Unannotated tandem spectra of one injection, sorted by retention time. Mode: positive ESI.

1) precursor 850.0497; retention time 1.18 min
m/z,Rel. Int.
228.9135,5.7
245.9499,4.2
281.9198,4.5
308.9565,4.0
431.9449,11.2
451.9423,4.0
605.0792,4.5
675.9811,7.1
807.9987,100.0
809.0009,15.3

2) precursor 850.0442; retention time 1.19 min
m/z,Rel. Int.
175.9892,11.1
185.9474,6.9
207.9236,5.8
245.9382,5.9
247.9408,5.7
471.9624,5.5
807.9977,100.0
809.0043,16.6
810.0079,5.9
850.0447,7.7

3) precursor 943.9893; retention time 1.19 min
m/z,Rel. Int.
298.0835,12.5
404.4836,11.2
495.8946,9.5
565.9639,13.7
600.8022,9.1
637.5510,9.1
703.7251,10.0
770.4102,13.7
940.9679,10.4
943.9929,100.0

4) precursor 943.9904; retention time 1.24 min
m/z,Rel. Int.
268.9156,9.1
293.1325,8.3
350.0311,13.6
369.8417,9.1
387.9003,10.2
408.4321,9.9
457.7785,8.3
605.1841,8.3
670.2432,11.0
943.9915,100.0

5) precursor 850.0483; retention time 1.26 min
m/z,Rel. Int.
185.9408,7.4
228.9048,6.4
243.9449,10.1
246.9189,9.9
266.9272,7.5
359.9465,12.6
675.9836,6.6
807.9982,100.0
809.0239,11.0
850.0560,10.4

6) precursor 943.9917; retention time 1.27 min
m/z,Rel. Int.
80.9430,14.0
563.9656,11.3
566.6172,8.1
634.7458,8.1
723.0159,9.9
759.5724,9.5
773.7632,9.5
787.8821,9.0
828.6316,15.3
943.9861,100.0

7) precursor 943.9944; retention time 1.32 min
m/z,Rel. Int.
247.9267,16.5
331.9830,11.3
362.9331,9.4
427.8798,9.8
496.7429,8.3
507.5032,9.4
510.9831,8.6
761.7661,10.9
834.3961,8.3
943.9998,100.0

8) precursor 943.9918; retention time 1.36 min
m/z,Rel. Int.
286.9529,9.8
365.7552,5.4
398.0025,4.7
472.9037,7.0
616.7813,5.1
713.8605,7.3
768.6011,6.0
785.4035,6.0
933.0657,6.6
943.9881,100.0

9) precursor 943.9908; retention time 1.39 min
m/z,Rel. Int.
298.8994,9.0
301.8583,10.7
320.9917,7.9
486.8707,6.9
507.5040,11.4
508.8455,8.3
671.6570,6.5
791.8599,7.2
940.9622,6.2
943.9924,100.0

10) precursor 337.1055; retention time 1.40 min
m/z,Rel. Int.
140.0689,4.1
172.9226,7.1
189.0199,4.7
197.0848,4.3
216.8253,5.5
216.9913,3.9
308.9036,4.7
314.0922,4.7
314.1425,5.1
337.1032,100.0

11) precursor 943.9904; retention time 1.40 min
m/z,Rel. Int.
232.8966,12.0
249.1175,13.9
383.9561,13.0
414.3844,11.1
420.0649,11.6
507.5054,13.4
712.4440,10.7
830.7086,10.7
939.6690,13.0
943.9943,100.0

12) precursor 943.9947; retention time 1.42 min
m/z,Rel. Int.
124.0369,7.6
321.9096,7.9
369.9049,10.3
477.7903,7.6
609.8604,7.0
714.3270,8.5
785.3152,10.9
823.8112,7.0
940.9852,8.5
943.9888,100.0

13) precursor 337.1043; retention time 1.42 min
m/z,Rel. Int.
97.9896,7.4
125.0210,7.1
180.0741,10.8
186.9998,8.0
189.0322,6.8
251.0276,7.4
291.1278,7.1
312.9178,7.4
335.1843,9.9
337.1049,100.0

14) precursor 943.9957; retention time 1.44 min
m/z,Rel. Int.
184.9826,8.4
285.1470,6.8
460.9789,6.8
617.8721,8.8
652.9850,6.4
681.3425,12.4
698.7640,10.8
775.8029,9.2
791.0077,6.4
943.9946,100.0

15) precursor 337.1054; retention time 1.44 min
m/z,Rel. Int.
176.1144,5.7
189.0382,5.1
223.1269,4.6
255.9307,4.0
272.8523,3.4
292.1516,4.0
317.9166,4.8
326.0608,4.0
335.1865,7.4
337.1061,100.0

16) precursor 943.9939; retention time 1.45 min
m/z,Rel. Int.
302.8962,8.9
410.0793,7.7
438.9449,8.1
449.0746,8.9
519.9850,8.5
594.6712,8.9
613.8853,10.1
774.3144,8.9
780.8782,9.3
943.9871,100.0

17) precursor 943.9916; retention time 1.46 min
m/z,Rel. Int.
82.9422,9.3
323.7472,5.3
390.0667,8.6
413.8915,8.3
487.7463,8.6
517.8075,7.3
692.7942,5.0
733.7339,6.0
908.7325,5.6
943.9993,100.0

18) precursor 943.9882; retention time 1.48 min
m/z,Rel. Int.
404.9378,9.2
456.8101,7.7
471.8948,8.5
530.9785,11.9
604.5295,6.2
691.8298,7.7
789.9807,6.5
827.5832,8.8
832.1680,7.7
943.9965,100.0

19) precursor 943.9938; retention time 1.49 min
m/z,Rel. Int.
237.1424,11.2
246.9094,13.2
284.8524,21.9
359.8340,13.2
364.9949,19.5
417.0969,13.7
715.9795,11.2
809.4260,15.6
864.6970,15.1
943.9864,100.0

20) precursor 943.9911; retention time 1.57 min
m/z,Rel. Int.
319.9323,8.0
338.9512,6.8
500.8097,8.0
646.2764,7.6
680.0783,7.6
697.0938,9.5
781.8705,8.7
787.0485,10.3
818.8577,8.0
943.9945,100.0

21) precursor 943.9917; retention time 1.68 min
m/z,Rel. Int.
366.0231,10.7
420.9368,9.1
677.9797,13.6
702.6682,7.8
738.5776,11.1
751.7935,8.6
754.8376,10.3
864.0814,9.9
940.9866,9.9
943.9958,100.0

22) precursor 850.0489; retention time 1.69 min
m/z,Rel. Int.
165.9448,5.6
245.9365,7.3
500.9225,3.9
543.9470,3.9
675.9736,10.6
807.9376,9.6
808.0027,100.0
808.9985,23.5
810.0265,3.7
850.0469,9.6

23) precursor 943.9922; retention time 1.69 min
m/z,Rel. Int.
246.9492,7.6
368.9479,9.4
525.7744,9.0
714.1541,11.8
733.4019,6.9
749.6351,6.9
805.8613,7.6
902.0088,10.8
915.4991,8.0
943.9928,100.0

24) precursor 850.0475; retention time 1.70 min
m/z,Rel. Int.
228.9082,9.8
245.9400,12.6
246.9250,14.9
543.9509,11.1
563.9673,9.6
675.9776,13.6
808.0020,100.0
809.0016,35.3
809.0605,10.3
850.0461,14.9

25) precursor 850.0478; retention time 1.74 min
m/z,Rel. Int.
118.0254,5.3
143.0112,5.0
180.9764,4.8
245.9389,15.8
451.9461,6.4
675.9826,16.3
807.9979,100.0
808.9980,17.4
809.0543,5.4
850.0565,13.8

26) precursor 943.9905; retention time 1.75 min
m/z,Rel. Int.
158.0798,11.8
315.1389,7.1
320.8804,7.1
390.0236,7.9
452.9737,7.9
511.9438,9.1
583.1465,8.3
681.8813,12.2
682.6687,11.0
943.9927,100.0

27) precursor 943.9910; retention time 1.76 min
m/z,Rel. Int.
249.1057,7.2
274.9344,6.5
321.1405,8.3
427.9359,9.4
433.9354,6.5
433.9731,11.2
462.8629,8.7
699.7418,7.6
711.8157,10.5
943.9930,100.0

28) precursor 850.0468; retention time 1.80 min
m/z,Rel. Int.
227.9338,18.8
244.9270,11.5
245.9339,25.1
248.9179,12.2
543.9704,14.3
563.9764,17.8
675.9858,15.0
807.4240,12.5
807.9976,100.0
808.9864,15.3

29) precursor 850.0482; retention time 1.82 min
m/z,Rel. Int.
225.9318,7.5
246.9188,7.4
394.8409,5.2
543.9517,6.0
563.9670,10.3
675.9879,10.2
693.9883,6.4
808.0037,100.0
808.9283,6.0
809.0023,28.7

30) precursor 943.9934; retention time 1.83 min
m/z,Rel. Int.
370.8070,7.3
422.9150,10.8
454.9305,11.5
461.7353,8.1
561.2023,10.0
577.9537,8.8
717.9681,7.7
718.7084,8.8
917.9772,8.1
943.9871,100.0

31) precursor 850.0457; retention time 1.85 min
m/z,Rel. Int.
245.9363,19.4
319.9319,6.5
471.9580,4.8
543.9586,5.8
574.0189,6.1
675.9929,12.4
807.9980,100.0
809.0115,19.1
809.9918,6.3
850.0507,8.5

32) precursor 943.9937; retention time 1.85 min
m/z,Rel. Int.
161.0130,7.6
251.1640,8.4
333.7927,8.8
520.8515,9.2
521.9980,11.2
545.9331,10.0
738.9075,7.6
940.9905,9.2
941.9620,10.8
943.9964,100.0

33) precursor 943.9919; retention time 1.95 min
m/z,Rel. Int.
135.0072,13.7
231.8075,11.9
312.8580,10.6
425.7237,7.9
457.3858,9.7
469.7763,8.4
560.8895,15.9
586.9926,8.8
630.1459,8.4
943.9919,100.0

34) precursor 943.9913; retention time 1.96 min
m/z,Rel. Int.
185.0441,7.2
277.1660,6.9
321.9277,7.9
337.1269,10.7
360.7674,7.9
451.4932,8.2
526.8223,7.9
715.9021,5.8
902.9343,6.9
943.9935,100.0

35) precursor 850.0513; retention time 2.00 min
m/z,Rel. Int.
176.0030,9.9
180.9710,10.9
212.9216,8.9
245.9395,11.8
246.9181,16.7
266.9263,9.4
319.9325,10.6
675.9807,13.8
807.9964,100.0
809.0023,14.0

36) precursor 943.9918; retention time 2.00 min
m/z,Rel. Int.
107.9670,13.5
187.0319,9.2
297.9316,11.4
402.6897,8.3
430.6757,9.6
451.9564,12.2
738.7181,13.1
757.8176,10.5
758.4327,9.6
943.9927,100.0

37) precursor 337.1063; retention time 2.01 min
m/z,Rel. Int.
158.9717,12.8
169.0927,10.9
210.9142,8.4
227.0884,6.6
239.0265,6.9
268.9413,7.3
307.1373,6.2
319.2848,12.8
335.2292,10.2
337.1090,100.0

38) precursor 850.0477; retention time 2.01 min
m/z,Rel. Int.
175.9885,7.8
225.9219,7.6
233.9057,6.7
245.9397,22.4
246.9175,7.8
319.9319,7.4
675.9877,11.9
806.9089,7.0
807.9985,100.0
809.0145,15.5

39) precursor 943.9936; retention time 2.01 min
m/z,Rel. Int.
269.9342,9.6
278.0140,15.8
334.4117,11.0
335.1443,11.0
656.8272,10.0
747.4926,10.0
784.6730,10.0
790.9357,12.0
800.9472,12.0
943.9910,100.0

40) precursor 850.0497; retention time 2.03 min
m/z,Rel. Int.
175.9878,6.4
212.9123,8.4
245.9422,8.2
543.9504,9.7
543.9872,5.4
563.9726,8.3
675.9717,12.6
808.0024,100.0
809.0023,13.7
850.0525,14.0

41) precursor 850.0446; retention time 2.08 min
m/z,Rel. Int.
212.9169,11.5
234.9865,14.1
245.9398,16.6
246.9313,12.6
319.9317,11.5
348.9806,10.7
635.9716,11.0
655.9766,18.0
808.0001,100.0
809.0037,27.5

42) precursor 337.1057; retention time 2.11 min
m/z,Rel. Int.
263.1497,7.0
300.8948,5.2
301.0974,6.7
315.9054,7.2
320.9615,3.2
337.1043,100.0

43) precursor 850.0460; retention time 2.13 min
m/z,Rel. Int.
154.0028,5.4
245.9352,8.2
246.9202,6.2
254.9694,5.8
339.9326,6.0
675.9857,10.1
741.7014,5.5
808.0013,100.0
809.0001,16.2
850.0438,15.3

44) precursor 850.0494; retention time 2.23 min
m/z,Rel. Int.
228.9089,5.4
243.9375,7.7
420.9496,5.6
563.9803,6.2
675.9691,13.4
807.9266,6.8
807.9978,100.0
808.1043,8.0
809.0035,8.4
850.0594,6.0

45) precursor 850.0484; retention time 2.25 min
m/z,Rel. Int.
228.9107,6.6
245.9381,12.8
320.9283,9.0
543.9648,6.6
563.9938,7.0
613.1010,6.5
675.9786,14.6
808.0005,100.0
808.9952,24.8
850.0482,12.1

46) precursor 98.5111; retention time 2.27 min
m/z,Rel. Int.
86.0073,16.2
87.0024,50.5
88.0053,8.3
88.0215,5.4
96.0075,100.0

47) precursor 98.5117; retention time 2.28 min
m/z,Rel. Int.
87.0031,22.4
90.9459,4.1
95.0106,8.2
96.0088,100.0

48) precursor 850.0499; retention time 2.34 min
m/z,Rel. Int.
212.9174,9.0
243.9373,6.1
245.9364,5.5
246.9209,6.9
583.9727,7.3
675.9758,10.5
808.0021,100.0
808.9978,10.1
832.8291,5.1
850.0518,15.3

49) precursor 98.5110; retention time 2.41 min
m/z,Rel. Int.
87.0038,47.2
88.0239,10.7
96.0088,100.0
97.0103,9.6

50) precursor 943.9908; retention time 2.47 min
m/z,Rel. Int.
347.8859,10.4
358.8877,9.0
437.0050,9.3
467.1646,8.0
492.0990,7.6
505.0010,7.6
718.9567,8.3
824.9215,9.0
941.6564,14.9
943.9919,100.0

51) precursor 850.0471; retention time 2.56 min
m/z,Rel. Int.
175.9856,12.8
212.9154,15.1
243.9437,17.8
244.9423,14.5
246.9230,15.5
319.9286,13.8
339.9392,11.8
584.9607,12.8
675.9773,16.8
807.9981,100.0

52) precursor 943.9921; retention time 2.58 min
m/z,Rel. Int.
186.0642,5.4
191.0719,6.4
513.2228,6.4
597.2880,6.1
627.1978,5.6
631.6952,7.1
771.5760,7.1
922.0271,9.3
940.5073,5.6
943.9934,100.0

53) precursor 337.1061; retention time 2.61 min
m/z,Rel. Int.
127.0747,4.8
153.0864,5.7
173.9824,5.1
263.9023,5.1
279.1218,5.3
279.2654,4.8
311.1360,4.6
335.1966,10.1
335.2303,7.5
337.1023,100.0

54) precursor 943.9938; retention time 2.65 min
m/z,Rel. Int.
124.0363,7.0
295.1916,6.5
348.9612,10.3
440.0803,8.9
468.1893,7.6
584.0042,6.5
677.1111,6.8
938.8602,7.3
940.9858,8.4
943.9918,100.0

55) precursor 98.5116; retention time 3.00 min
m/z,Rel. Int.
77.9995,10.6
80.9738,9.6
87.0043,74.8
88.0215,15.1
96.0081,100.0

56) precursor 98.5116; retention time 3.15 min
m/z,Rel. Int.
87.0025,31.8
88.0220,13.4
90.9448,10.1
96.0087,100.0

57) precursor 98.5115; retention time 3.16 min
m/z,Rel. Int.
78.0053,28.1
87.0018,38.1
90.0075,13.0
90.9504,7.8
96.0101,100.0

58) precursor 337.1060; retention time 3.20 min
m/z,Rel. Int.
115.9970,7.8
169.0864,8.4
172.0339,8.4
190.9626,10.7
223.0118,8.9
234.9353,8.1
252.0601,7.5
309.1035,8.1
335.2143,13.0
337.1087,100.0

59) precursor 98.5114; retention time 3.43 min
m/z,Rel. Int.
87.0032,100.0
90.9482,8.6
95.0112,12.5
96.0094,67.6
97.0047,10.2

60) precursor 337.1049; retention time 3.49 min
m/z,Rel. Int.
100.0783,10.0
121.0533,10.0
183.1017,10.0
198.9684,8.8
252.9056,4.8
265.1073,7.6
313.9752,15.2
337.1064,100.0

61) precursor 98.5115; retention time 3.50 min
m/z,Rel. Int.
77.9939,4.6
86.0056,4.4
87.0027,54.7
88.0234,10.3
90.9467,4.7
92.0855,4.6
96.0089,100.0

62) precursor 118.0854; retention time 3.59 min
m/z,Rel. Int.
103.0165,15.6
118.0879,100.0

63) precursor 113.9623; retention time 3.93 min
m/z,Rel. Int.
90.9450,100.0
100.9385,18.7
108.0111,38.3
108.9561,59.8
113.9655,99.1

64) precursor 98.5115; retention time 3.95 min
m/z,Rel. Int.
86.0078,21.5
86.9566,5.7
87.0042,46.2
87.0608,15.8
88.9467,7.2
96.0077,100.0

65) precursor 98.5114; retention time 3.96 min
m/z,Rel. Int.
77.9975,8.5
86.0064,9.2
87.0038,75.1
90.9460,17.0
95.0121,10.2
96.0099,100.0
97.0109,8.8

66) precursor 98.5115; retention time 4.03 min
m/z,Rel. Int.
87.0030,100.0
88.0238,15.3
96.0092,95.8
97.0092,36.3

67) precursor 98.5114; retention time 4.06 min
m/z,Rel. Int.
77.9975,4.5
84.0023,8.3
85.9619,10.5
87.0039,54.5
89.9533,8.3
96.0076,100.0

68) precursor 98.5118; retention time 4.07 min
m/z,Rel. Int.
86.0040,10.9
87.0031,97.5
89.9400,8.4
90.9459,6.6
95.0165,9.7
96.0090,100.0

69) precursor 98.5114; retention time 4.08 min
m/z,Rel. Int.
77.9965,4.2
80.9356,5.7
87.0040,60.9
87.9710,3.2
90.9429,3.7
96.0087,100.0
97.0075,8.5

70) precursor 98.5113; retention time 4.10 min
m/z,Rel. Int.
86.0073,14.3
87.0038,90.8
87.0577,16.3
90.9484,7.6
93.0049,5.2
95.0146,12.4
96.0080,100.0

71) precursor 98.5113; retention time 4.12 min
m/z,Rel. Int.
87.0034,80.2
88.0204,8.5
95.0016,11.7
96.0082,100.0
96.1143,5.7

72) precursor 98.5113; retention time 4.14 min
m/z,Rel. Int.
87.0036,46.4
95.0093,13.2
95.0267,8.6
96.0087,100.0
96.1186,5.4
97.0071,7.7

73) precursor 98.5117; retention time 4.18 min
m/z,Rel. Int.
78.0014,16.3
87.0032,100.0
87.0541,14.6
87.0857,10.9
88.0228,22.6
90.9478,8.8
95.0296,10.9
96.0098,92.0

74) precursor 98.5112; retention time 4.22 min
m/z,Rel. Int.
87.0039,57.8
88.0227,16.9
90.9459,10.8
96.0091,100.0
97.0111,12.6

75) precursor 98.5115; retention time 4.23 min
m/z,Rel. Int.
79.0188,7.0
86.0059,9.9
87.0053,100.0
88.0230,12.0
96.0085,50.3
97.0100,7.9

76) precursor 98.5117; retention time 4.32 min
m/z,Rel. Int.
78.0002,8.4
86.0040,6.2
87.0024,77.2
88.0037,9.0
88.0208,9.0
96.0087,100.0

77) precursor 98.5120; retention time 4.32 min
m/z,Rel. Int.
87.0053,61.7
87.0534,9.3
88.0057,8.5
88.0912,9.6
90.9460,5.9
96.0090,100.0

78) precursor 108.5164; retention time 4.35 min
m/z,Rel. Int.
86.0057,7.1
87.0031,68.8
95.0114,34.4
96.0098,100.0
103.0157,8.4
105.0148,33.4

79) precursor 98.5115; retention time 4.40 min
m/z,Rel. Int.
86.0151,7.4
87.0045,63.1
88.0072,8.2
94.0246,7.4
95.0109,21.0
96.0092,100.0

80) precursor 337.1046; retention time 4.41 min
m/z,Rel. Int.
80.9195,8.4
177.0140,9.8
209.1131,10.2
223.9819,8.0
253.0724,13.8
293.2452,10.7
331.2399,12.9
335.1867,10.7
335.2385,9.3
337.1025,100.0

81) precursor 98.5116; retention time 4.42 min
m/z,Rel. Int.
77.9958,9.9
86.0044,9.6
87.0039,57.4
88.0030,9.0
88.9502,6.6
90.9528,8.1
96.0076,100.0

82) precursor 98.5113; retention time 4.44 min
m/z,Rel. Int.
86.0058,19.2
87.0031,100.0
95.0092,15.3
96.0084,71.4
97.0099,31.5

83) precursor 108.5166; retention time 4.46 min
m/z,Rel. Int.
79.0167,8.4
86.0080,20.4
87.0048,82.8
90.8978,5.7
95.0093,19.6
96.0082,100.0
98.0136,7.1
105.0137,24.5

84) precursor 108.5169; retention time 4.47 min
m/z,Rel. Int.
86.0055,14.6
87.0036,62.4
87.0318,7.4
88.9766,4.1
95.0113,7.0
96.0090,100.0
97.0128,5.4
97.0340,5.0
98.0164,5.4
106.0129,7.2

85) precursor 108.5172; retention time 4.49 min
m/z,Rel. Int.
86.0045,31.4
87.0018,75.8
87.0473,16.3
95.0105,51.6
96.0083,100.0
100.9397,15.0
105.0154,62.7
106.0173,17.0

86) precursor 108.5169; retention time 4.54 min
m/z,Rel. Int.
86.0063,19.8
87.0050,100.0
95.0131,16.0
96.0091,92.0
104.0388,8.7
105.0150,9.9

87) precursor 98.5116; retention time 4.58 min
m/z,Rel. Int.
87.0037,100.0
88.0238,13.1
95.0098,5.2
96.0090,58.5
97.0089,6.9

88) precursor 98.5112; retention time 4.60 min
m/z,Rel. Int.
77.9976,8.8
87.0039,33.7
88.0184,12.5
90.9490,6.7
96.0085,100.0
97.0078,11.8

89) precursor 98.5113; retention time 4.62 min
m/z,Rel. Int.
77.0657,7.6
87.0024,35.6
88.0011,4.8
90.9358,7.9
96.0078,100.0
97.0077,7.6

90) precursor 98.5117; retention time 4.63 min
m/z,Rel. Int.
87.0057,84.3
96.0083,100.0
97.0114,12.1

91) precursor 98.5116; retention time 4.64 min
m/z,Rel. Int.
87.0044,70.7
88.0046,14.9
96.0096,100.0

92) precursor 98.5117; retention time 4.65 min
m/z,Rel. Int.
86.0103,10.9
87.0041,62.5
95.0127,14.2
96.0088,100.0
96.0832,15.0

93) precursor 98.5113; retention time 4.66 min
m/z,Rel. Int.
77.9991,8.9
81.9398,7.6
87.0040,88.8
87.0603,11.5
88.0232,13.8
88.9520,4.9
94.0286,10.2
96.0092,100.0
97.0089,8.2

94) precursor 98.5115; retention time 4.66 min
m/z,Rel. Int.
87.0041,100.0
95.0094,11.0
96.0079,95.3

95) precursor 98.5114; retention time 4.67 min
m/z,Rel. Int.
87.0037,31.4
88.9517,10.7
89.9431,12.6
96.0087,100.0
97.0076,18.4

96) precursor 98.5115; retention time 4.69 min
m/z,Rel. Int.
77.9987,29.7
85.0241,18.1
86.0056,21.3
86.0497,9.0
86.0613,12.9
87.0040,100.0
95.0073,22.6
96.0102,81.3

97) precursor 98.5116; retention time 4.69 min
m/z,Rel. Int.
87.0042,59.6
88.0281,11.1
90.9422,7.4
96.0079,100.0

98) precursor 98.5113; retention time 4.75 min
m/z,Rel. Int.
86.0083,7.7
87.0027,96.6
95.0115,11.7
96.0088,100.0

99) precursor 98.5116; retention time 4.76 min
m/z,Rel. Int.
87.0043,61.9
90.9469,29.8
93.0348,11.1
95.0093,17.1
96.0083,100.0
97.0086,9.8

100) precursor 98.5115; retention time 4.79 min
m/z,Rel. Int.
77.9983,36.5
85.0221,8.9
87.0035,100.0
90.9470,10.8
95.9852,11.3
96.0085,80.8
97.0111,15.8

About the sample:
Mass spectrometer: maXis
Method: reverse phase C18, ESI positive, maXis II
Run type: blank
Data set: twin study
